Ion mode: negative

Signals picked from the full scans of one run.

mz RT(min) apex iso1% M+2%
137.008 0.52 5.7e1 - -
730.869 0.71 1.1e2 72 -
516.890 0.72 7.5e2 49 53
500.913 0.72 6.9e2 - -
402.911 0.72 6.8e2 37 34
502.915 0.72 5.3e2 41 31
174.953 0.72 4.7e2 - -
386.936 0.72 4.2e2 - -
501.916 0.72 4.2e2 - -
630.871 0.72 3.5e2 - -
760.828 0.72 2.4e2 69 86
631.874 0.72 2.4e2 - -
746.853 0.72 2.3e2 - -
744.850 0.72 2.1e2 - -
614.894 0.72 2.0e2 - -
745.852 0.72 1.8e2 - -
860.830 0.72 1.4e2 - -
662.824 0.72 1.4e2 - -
615.897 0.72 1.4e2 - -
990.790 0.72 1.2e2 68 69
520.891 0.72 1.1e2 - -
1006.763 0.72 1.0e2 - -
618.875 0.72 9.7e1 - -
729.872 0.72 8.6e1 - -
649.835 0.72 7.8e1 - -
116.986 0.72 7.7e1 - -
1118.748 0.72 6.3e1 109 -
749.830 0.72 5.9e1 - -
663.837 0.72 5.7e1 - -
274.955 0.73 4.7e2 - -
532.869 0.73 4.1e2 43 41
418.889 0.73 3.5e2 - -
632.870 0.73 2.8e2 52 37
304.911 0.73 2.7e2 - -
289.938 0.73 2.0e2 - -
776.804 0.73 1.7e2 55 -
616.893 0.73 1.7e2 58 -
874.810 0.73 1.6e2 82 103
548.845 0.73 1.3e2 - -
890.789 0.73 1.2e2 75 -
